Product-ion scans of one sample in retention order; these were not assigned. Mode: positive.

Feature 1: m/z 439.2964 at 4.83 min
[131.074,100];[123.049,50];[277.184,42];[85.034,28];[103.080,24];[249.187,11];[231.116,10];[379.213,9];[117.095,8];[132.079,8];[137.063,8];[144.106,8];[278.182,6];[382.319,6]

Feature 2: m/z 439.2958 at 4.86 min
[131.074,100];[137.064,61];[308.071,25];[103.080,25];[351.089,21];[250.149,10];[123.048,10];[144.050,7];[277.185,7];[59.056,7];[132.077,6];[85.034,6];[177.060,6];[85.070,6]

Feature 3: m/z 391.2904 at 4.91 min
[355.265,100];[147.121,79];[161.136,54];[133.105,51];[119.090,47];[107.090,40];[247.173,36];[207.141,35];[261.189,33];[159.121,31];[145.105,29];[213.167,29];[373.276,29];[356.268,24]

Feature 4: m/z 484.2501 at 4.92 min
[359.163,100];[360.168,31];[345.146,20];[131.076,6];[346.151,5];[361.174,5]

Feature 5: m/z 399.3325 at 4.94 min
[381.318,100];[145.106,39];[213.168,37];[382.321,33];[159.121,30];[227.183,21];[255.213,21];[147.121,18];[107.090,18];[171.123,18];[173.139,17];[105.075,17];[109.106,17];[199.152,15]

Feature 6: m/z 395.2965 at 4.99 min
[377.282,100];[330.246,97];[359.272,84];[163.079,71];[245.193,67];[147.085,57];[175.080,56];[175.116,54];[273.188,53];[151.079,49];[360.259,45];[70.071,40];[171.120,33];[227.183,32]

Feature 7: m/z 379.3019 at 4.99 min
[379.298,100];[344.262,32];[362.272,31];[361.289,30];[119.091,20];[245.193,16];[175.079,15];[81.074,14];[133.104,13];[194.122,13];[147.085,13];[95.089,12];[168.105,12];[109.105,12]

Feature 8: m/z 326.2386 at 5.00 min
[86.102,100];[132.106,82];[133.106,78];[324.234,72];[135.122,72];[177.132,54];[149.137,48];[93.075,45];[159.121,38];[107.090,37];[151.116,36];[131.090,29];[117.074,25];[91.059,23]

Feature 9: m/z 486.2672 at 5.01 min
[359.163,100];[486.261,59];[361.178,51];[345.147,29];[360.166,27];[346.157,17];[234.154,14];[471.285,12];[157.104,10];[130.090,10];[484.380,10];[182.085,10];[133.106,9];[255.169,9]

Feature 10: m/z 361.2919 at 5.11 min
[324.293,100];[344.262,44];[341.321,28];[147.085,24];[151.079,21];[163.079,21];[175.077,20];[81.074,19];[175.115,19];[161.100,18];[72.086,18];[325.296,17];[129.074,17];[361.290,16]

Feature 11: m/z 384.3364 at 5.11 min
[348.292,100];[365.319,41];[349.296,27];[72.086,16];[366.321,14];[121.105,9];[95.090,9];[119.090,8];[330.283,8];[109.106,7];[147.121,7];[133.105,6];[93.074,5];[91.058,4]

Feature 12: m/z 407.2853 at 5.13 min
[353.251,100];[307.245,45];[243.141,44];[213.167,40];[371.261,30];[335.241,29];[354.255,25];[199.152,19];[197.136,19];[147.121,17];[325.257,16];[145.105,16];[159.120,16];[308.247,15]

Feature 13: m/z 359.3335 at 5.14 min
[324.293,100];[341.319,59];[325.295,15];[72.086,11];[342.317,10];[306.286,8];[109.106,7];[95.090,6]

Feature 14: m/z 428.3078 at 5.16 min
[428.303,100];[249.188,37];[85.033,31];[121.106,16];[144.105,15];[147.121,14];[133.106,12];[355.266,12];[213.168,10];[231.178,9];[203.183,9];[137.100,9];[159.122,8];[135.121,8]

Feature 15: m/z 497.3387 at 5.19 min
[131.074,100];[149.100,38];[189.131,23];[103.080,20];[132.077,11];[117.095,6];[203.148,6];[464.282,5];[175.115,5];[466.317,4];[147.120,4]

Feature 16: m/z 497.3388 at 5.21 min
[131.074,100];[103.080,26];[149.100,19];[189.132,10];[132.078,6];[117.096,5];[59.056,4];[133.108,4]

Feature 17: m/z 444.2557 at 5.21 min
[138.095,100];[251.179,47];[444.252,21];[122.064,18];[140.111,18];[207.152,17];[139.098,11];[124.080,9];[279.174,8];[252.181,8];[235.147,7]

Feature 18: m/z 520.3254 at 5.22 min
[447.295,100];[520.320,39];[448.298,19]

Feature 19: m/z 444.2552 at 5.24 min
[138.095,100];[251.178,49];[122.064,20];[444.253,20];[207.154,16];[140.111,16];[139.099,9];[252.184,9];[279.174,8];[235.147,7];[189.134,6];[135.119,5];[124.116,5];[149.100,4]

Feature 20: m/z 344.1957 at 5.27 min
[239.149,100];[222.188,40];[240.150,14];[139.025,10];[240.200,9];[223.173,9];[280.177,8];[155.146,8];[241.145,7];[95.090,7];[344.193,7];[258.157,6];[88.044,5];[284.175,5]

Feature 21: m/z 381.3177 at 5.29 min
[363.303,100];[346.276,88];[151.079,55];[163.079,50];[275.203,37];[292.229,26];[257.194,22];[347.280,19];[247.208,19];[364.307,18];[175.116,17];[135.085,15];[165.095,11];[149.100,11]

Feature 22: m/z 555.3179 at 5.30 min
[130.054,100];[189.168,75];[85.033,56];[333.208,53];[144.106,49];[164.042,40];[243.147,31];[105.074,29];[119.089,26];[122.031,26];[133.104,25];[160.046,24];[190.170,20];[130.089,19]

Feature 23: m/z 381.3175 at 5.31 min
[346.276,100];[363.302,95];[151.079,72];[163.079,58];[292.229,40];[275.202,38];[347.277,23];[175.115,18];[135.083,18];[364.305,17];[247.208,17];[257.192,17];[149.099,14];[147.084,12]

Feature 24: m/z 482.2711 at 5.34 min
[176.110,100];[289.194,95];[335.192,81];[353.202,61];[188.147,43];[158.100,42];[317.186,30];[169.138,23];[86.101,22];[245.169,22];[290.197,22];[177.115,20];[336.196,17];[279.173,14]

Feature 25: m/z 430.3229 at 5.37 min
[430.317,100];[85.033,40];[287.225,28];[325.240,18];[205.197,10];[223.208,9];[135.120,9];[144.106,8];[269.213,6];[109.105,5];[353.234,5];[86.037,5];[251.205,4];[389.269,4]

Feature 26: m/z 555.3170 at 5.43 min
[555.311,100];[85.033,25];[333.209,22];[144.106,12];[189.168,11];[130.090,11];[164.041,7];[203.184,6];[274.114,6];[119.090,6];[183.070,5];[105.074,5];[334.209,5];[122.031,4]

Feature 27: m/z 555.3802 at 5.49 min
[131.074,100];[455.315,38];[103.080,15];[130.092,10];[333.209,9];[175.138,9];[523.359,7];[456.317,7];[120.085,7];[132.077,7];[85.033,7];[117.093,7];[166.091,6];[274.116,6]

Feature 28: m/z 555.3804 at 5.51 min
[131.075,100];[103.080,19];[455.314,18];[166.089,9];[132.077,8];[456.318,6];[120.086,5]

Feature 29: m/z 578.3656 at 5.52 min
[505.336,100];[578.362,88];[506.339,25];[507.341,4]

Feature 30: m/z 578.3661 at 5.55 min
[505.337,100];[578.362,89];[506.340,23];[507.347,5]

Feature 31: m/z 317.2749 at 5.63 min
[95.090,100];[109.105,70];[133.106,65];[135.121,65];[97.106,64];[121.106,58];[147.121,56];[81.075,53];[149.137,53];[83.091,52];[107.090,49];[245.230,43];[119.090,39];[137.064,39]

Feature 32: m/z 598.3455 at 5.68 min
[162.059,100];[208.064,63];[190.053,59];[146.064,43];[462.267,37];[337.255,35];[355.264,17];[205.099,14];[188.072,10];[463.270,9];[163.062,9];[338.257,8];[180.106,8];[541.346,8]

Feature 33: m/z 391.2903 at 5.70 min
[355.265,100];[159.121,53];[327.270,40];[147.121,38];[161.136,35];[145.105,32];[309.261,32];[337.255,31];[373.275,28];[133.105,28];[199.151,28];[356.270,28];[215.181,26];[213.166,25]

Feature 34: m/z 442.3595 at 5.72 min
[442.355,100];[85.033,58];[144.107,12];[95.090,4];[109.105,4];[263.239,3];[86.037,3];[135.120,3];[97.105,3];[121.105,2]

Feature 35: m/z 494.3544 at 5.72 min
[494.349,100];[123.048,62];[333.244,59];[85.033,37];[334.248,18];[305.250,18];[435.275,15];[144.105,8];[124.052,6];[436.281,5];[149.101,5];[165.095,5];[163.078,4];[306.252,4]

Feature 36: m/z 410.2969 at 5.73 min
[410.292,100];[189.167,71];[133.105,38];[119.088,36];[147.119,28];[95.089,23];[163.151,22];[93.075,20];[145.104,20];[144.107,19];[109.106,17];[105.075,15];[81.075,15];[121.105,13]

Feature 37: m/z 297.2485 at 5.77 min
[95.090,100];[81.075,61];[109.106,59];[121.105,55];[135.120,47];[107.090,45];[93.074,41];[147.121,37];[261.225,30];[161.137,30];[279.235,23];[149.136,22];[131.089,22];[119.089,22]

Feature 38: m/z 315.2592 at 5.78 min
[95.090,100];[109.106,75];[81.075,66];[121.105,49];[135.121,47];[107.090,41];[123.121,38];[261.224,36];[93.074,34];[161.137,31];[279.235,30];[147.120,28];[133.106,24];[119.090,24]

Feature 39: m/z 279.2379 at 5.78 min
[95.090,100];[109.105,71];[81.075,69];[93.075,52];[107.090,48];[135.121,41];[121.105,39];[91.060,38];[119.089,35];[279.235,30];[133.106,30];[131.089,29];[79.060,28];[145.105,27]

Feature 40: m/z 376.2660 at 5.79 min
[376.262,100];[357.280,67];[147.121,43];[302.188,29];[135.121,29];[292.204,27];[161.136,27];[121.105,25];[133.105,23];[358.284,23];[109.105,21];[149.136,21];[215.182,20];[175.152,19]

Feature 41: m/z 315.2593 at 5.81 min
[95.090,100];[109.105,77];[81.075,63];[121.105,41];[107.090,41];[135.121,41];[93.074,38];[123.121,35];[147.121,35];[279.234,31];[119.089,29];[133.105,26];[261.224,25];[67.060,24]

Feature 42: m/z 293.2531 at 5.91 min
[95.090,100];[81.075,79];[109.106,36];[79.059,20];[93.075,16];[107.089,15];[67.060,14];[121.105,14];[119.091,13];[145.105,12];[173.137,11];[131.091,10];[135.121,9];[123.122,8]

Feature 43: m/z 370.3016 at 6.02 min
[85.033,100];[370.299,47];[355.264,26];[268.264,14];[159.120,12];[121.106,10];[161.137,9];[144.108,9];[119.091,8];[311.226,8];[199.151,8];[261.188,7];[107.089,7];[157.105,7]

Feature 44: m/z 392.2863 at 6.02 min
[85.034,100];[392.284,37];[333.210,27];[183.070,22];[144.104,15];[145.105,13];[105.074,12];[133.070,11];[133.105,11];[91.060,11];[95.091,10];[119.091,10];[309.264,10];[355.269,9]

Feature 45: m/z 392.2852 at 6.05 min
[85.033,100];[392.283,26];[183.067,16];[144.105,11];[119.090,10];[333.209,9];[133.105,9];[147.121,8];[105.074,8];[133.069,8];[284.297,8];[147.084,7];[107.090,7];[159.122,7]

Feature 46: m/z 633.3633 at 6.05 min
[633.357,100];[144.106,12];[130.091,10];[85.033,10];[563.378,7];[274.116,5];[411.257,5];[131.087,4];[145.104,4];[122.031,3];[412.259,3];[472.345,3];[164.040,3];[157.106,3]

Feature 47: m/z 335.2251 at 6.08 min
[151.079,100];[191.109,22];[152.084,18];[335.227,16];[123.085,11];[135.122,5];[121.105,5]

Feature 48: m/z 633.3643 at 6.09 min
[633.357,100];[563.375,22];[144.107,16];[564.378,13];[131.075,10];[145.104,8];[159.122,8];[91.060,7];[85.033,6];[130.088,6];[277.224,6];[456.313,6];[95.088,6];[157.051,6]

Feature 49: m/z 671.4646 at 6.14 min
[131.074,100];[103.080,19];[117.095,11];[175.135,7];[189.118,6];[362.269,5]

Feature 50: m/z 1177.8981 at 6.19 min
[357.281,100];[358.285,25];[375.292,18];[785.593,13];[786.597,7];[339.271,5];[376.295,5]

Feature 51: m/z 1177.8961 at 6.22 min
[357.281,100];[358.284,25];[375.292,18];[785.592,12];[786.596,6];[339.270,5];[376.294,4]

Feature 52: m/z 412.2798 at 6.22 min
[357.280,100];[147.121,33];[135.120,26];[358.281,25];[215.182,22];[133.105,21];[159.120,20];[109.106,19];[175.151,19];[355.268,16];[149.136,16];[161.136,16];[145.106,15];[243.213,14]

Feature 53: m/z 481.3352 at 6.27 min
[306.282,100];[481.331,79];[307.286,37];[184.077,14];[397.272,8];[149.100,7]

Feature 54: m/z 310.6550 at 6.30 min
[266.038,100];[123.048,49];[238.042,45];[248.027,37];[220.031,25];[284.047,22];[230.014,19];[202.022,19];[204.038,19];[199.152,18];[107.090,16];[147.122,16];[159.120,13];[222.045,13]

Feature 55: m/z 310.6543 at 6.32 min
[266.037,100];[248.028,39];[220.033,36];[238.041,33];[240.056,29];[186.025,22];[222.047,22];[123.049,21];[202.021,16];[204.038,15];[184.011,14];[107.089,13];[230.018,12];[145.106,11]

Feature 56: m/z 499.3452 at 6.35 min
[499.340,100];[497.318,44];[497.803,10];[461.292,9];[333.242,7];[461.794,5];[184.078,3];[479.317,3];[496.335,2];[131.073,2];[275.205,2];[119.089,2];[481.333,2];[480.322,2]

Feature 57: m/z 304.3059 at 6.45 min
[91.059,100];[212.241,85];[304.302,70];[213.243,11];[92.062,7]

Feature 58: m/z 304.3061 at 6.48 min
[212.241,100];[304.303,87];[91.059,86];[213.245,14]

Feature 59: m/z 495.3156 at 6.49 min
[495.310,100];[222.132,10];[335.217,9];[411.250,9];[327.200,9];[165.095,8];[188.146,5];[159.119,5];[135.118,4];[179.069,4];[175.151,4];[493.287,4];[355.193,4];[126.029,3]

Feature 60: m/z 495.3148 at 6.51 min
[495.310,100];[222.131,96];[188.147,54];[335.218,41];[223.134,17];[336.215,12];[179.075,10];[493.301,10];[165.098,9];[327.195,9];[130.068,8];[363.204,7];[462.272,7];[189.149,6]

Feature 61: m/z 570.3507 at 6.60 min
[162.059,100];[570.355,89];[120.049,63];[355.267,45];[180.070,33];[534.337,25];[534.849,19];[356.272,17];[131.076,17];[163.060,13];[117.095,8];[121.051,7];[535.342,7];[217.089,7]

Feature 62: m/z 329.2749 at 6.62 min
[95.090,100];[109.106,91];[81.075,72];[121.106,63];[261.224,60];[279.233,55];[93.074,39];[135.121,37];[107.090,34];[139.117,33];[123.121,32];[145.105,30];[147.121,29];[149.136,27]

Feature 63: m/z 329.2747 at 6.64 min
[95.090,100];[109.105,83];[81.075,67];[121.106,59];[135.122,55];[93.075,48];[279.235,48];[107.090,45];[145.105,39];[261.222,39];[147.121,35];[119.090,35];[123.119,31];[133.105,30]

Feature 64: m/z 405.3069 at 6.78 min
[309.260,100];[145.105,62];[355.265,57];[337.254,29];[369.280,27];[149.137,26];[199.152,24];[310.264,23];[215.182,22];[147.121,21];[213.167,16];[201.167,16];[133.105,15];[356.270,14]

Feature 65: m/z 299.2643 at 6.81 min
[95.090,100];[81.075,64];[109.105,53];[121.105,51];[133.105,41];[107.089,38];[135.121,37];[83.090,36];[147.121,35];[97.105,35];[149.136,31];[93.075,30];[119.090,28];[161.137,24]

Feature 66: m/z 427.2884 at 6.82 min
[427.283,100];[149.100,58];[189.132,17];[165.094,12];[355.219,11];[337.205,9];[151.080,9];[425.350,7];[191.109,7];[135.122,6];[338.212,5];[201.136,5];[95.090,5];[163.150,5]

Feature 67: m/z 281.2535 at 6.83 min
[95.090,100];[81.075,90];[109.105,64];[133.105,56];[107.090,55];[93.074,51];[147.121,46];[97.106,41];[83.090,37];[119.090,36];[121.105,34];[105.074,33];[79.060,33];[149.137,30]

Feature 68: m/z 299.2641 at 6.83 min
[95.090,100];[109.106,72];[81.075,57];[93.075,55];[83.091,55];[107.090,50];[133.105,49];[121.105,48];[97.105,43];[147.121,41];[135.121,41];[119.090,40];[123.121,32];[149.137,31]

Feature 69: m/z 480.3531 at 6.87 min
[184.077,100];[480.346,71];[165.095,71];[104.111,70];[125.003,33];[181.029,28];[240.102,23];[149.100,21];[86.102,20];[231.143,16];[356.153,15];[205.124,15];[425.342,15];[109.105,10]

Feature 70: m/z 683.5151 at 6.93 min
[683.505,100];[681.480,9];[355.184,4];[317.216,4];[598.899,4];[353.180,4];[598.401,4];[204.092,3];[680.467,3];[681.412,3];[277.225,3];[387.258,3];[357.182,2];[169.030,2]

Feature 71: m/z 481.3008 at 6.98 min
[317.248,100];[187.041,59];[165.095,24];[318.250,19];[224.096,13];[184.077,12];[149.098,10];[205.126,9];[479.318,8];[149.137,8];[425.348,7];[104.111,7];[135.120,6];[219.143,6]

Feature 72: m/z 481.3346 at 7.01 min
[481.331,100];[165.096,7];[317.248,7];[224.095,6];[205.126,4];[187.040,3];[318.249,3];[184.075,2];[280.162,2];[137.136,2];[149.102,2];[292.154,2];[123.119,2];[147.117,2]

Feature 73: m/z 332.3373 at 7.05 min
[240.271,100];[332.334,92];[91.059,76];[241.275,15];[92.063,6]

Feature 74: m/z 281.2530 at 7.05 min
[149.027,100];[281.253,17];[133.106,12];[109.107,11];[235.003,11];[93.075,11];[121.036,8];[121.104,7];[95.090,7];[81.077,6];[150.031,5]

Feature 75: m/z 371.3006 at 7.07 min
[147.122,100];[135.121,94];[161.136,68];[95.090,67];[215.184,67];[107.090,67];[133.104,65];[119.090,64];[149.137,61];[121.105,60];[201.167,49];[109.105,47];[175.152,45];[187.151,44]

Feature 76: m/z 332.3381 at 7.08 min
[240.272,100];[332.333,87];[91.059,76];[241.274,12];[92.064,5]

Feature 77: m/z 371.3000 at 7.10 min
[161.136,100];[147.120,100];[119.090,93];[121.106,92];[133.105,91];[159.120,85];[215.183,73];[135.120,70];[149.137,69];[95.090,67];[107.090,62];[109.104,58];[201.168,55];[105.074,54]

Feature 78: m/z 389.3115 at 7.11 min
[371.297,100];[135.121,59];[161.136,52];[147.122,50];[133.106,50];[107.091,44];[149.137,44];[215.181,33];[121.106,32];[109.105,31];[95.090,31];[275.203,30];[201.169,30];[372.301,30]

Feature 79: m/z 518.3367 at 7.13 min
[515.370,100];[87.050,53];[117.095,46];[157.126,43];[482.815,43];[489.326,42];[99.085,39];[482.314,36];[175.138,32];[201.100,32];[108.093,30];[230.123,29];[516.375,28]

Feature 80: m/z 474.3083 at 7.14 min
[438.293,100];[438.792,43];[165.096,25];[131.074,22];[201.101,18];[439.294,18];[107.090,18];[181.088,13];[230.124,12];[123.121,12];[133.106,12];[149.136,12];[175.137,12];[191.110,11]

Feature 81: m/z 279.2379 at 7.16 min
[225.190,100];[95.090,92];[81.076,70];[93.074,62];[105.074,46];[149.025,40];[239.209,33];[135.121,31];[109.105,29];[147.122,27];[119.090,27];[139.079,25];[223.171,25];[211.174,24]

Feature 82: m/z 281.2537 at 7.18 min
[281.251,100];[225.188,11];[239.205,3];[223.175,3];[95.091,3];[97.032,3];[93.074,3];[211.171,3];[81.074,3];[99.049,2];[109.069,2];[125.064,2];[91.059,1];[83.055,1]

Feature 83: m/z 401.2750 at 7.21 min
[151.079,100];[191.110,32];[205.126,13];[177.096,10];[152.082,6];[203.114,5];[189.095,5];[165.094,5];[206.132,4];[149.137,4];[161.137,4]

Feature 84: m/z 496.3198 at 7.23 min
[496.315,100];[155.015,14];[493.303,5];[98.987,5];[467.312,5];[493.356,3];[494.339,3];[411.357,3]

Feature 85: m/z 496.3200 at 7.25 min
[496.315,100];[155.015,10];[98.989,5];[493.300,3];[447.256,3];[131.078,3];[467.311,2];[109.106,2];[165.098,2]

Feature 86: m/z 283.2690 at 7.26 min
[281.250,100];[107.090,41];[135.120,40];[121.105,38];[95.090,30];[93.074,28];[83.090,26];[97.069,25];[109.106,24];[149.135,22];[163.151,20];[97.106,20];[111.084,17];[153.131,16]

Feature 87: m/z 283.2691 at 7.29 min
[135.121,100];[121.105,86];[149.136,78];[95.090,73];[107.090,72];[83.090,64];[97.105,64];[93.075,58];[97.069,52];[109.105,44];[81.075,44];[139.115,38];[69.075,37];[281.249,34]

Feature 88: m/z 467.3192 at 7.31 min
[467.314,100];[317.248,57];[318.251,13];[194.132,6];[465.300,6];[319.246,3];[151.078,3];[261.189,2]

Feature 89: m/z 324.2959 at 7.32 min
[95.090,100];[306.281,84];[81.075,71];[109.105,50];[186.225,31];[93.074,28];[307.269,24];[133.105,22];[123.121,21];[107.090,21];[67.060,21];[79.060,20];[91.059,19];[105.074,17]

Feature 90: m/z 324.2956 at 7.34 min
[186.225,100];[95.090,36];[306.282,32];[81.075,27];[109.105,20];[184.209,11];[67.060,10];[307.270,9];[133.105,9];[187.229,8];[123.121,8];[107.090,8];[79.060,8];[147.120,8]

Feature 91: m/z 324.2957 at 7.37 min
[186.225,100];[95.090,11];[81.076,9];[184.211,9];[187.229,9];[306.282,9];[109.106,5]

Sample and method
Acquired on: impact
This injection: run type: pooled QC; method: LC-MS C18 positive ESI, maXis Impact
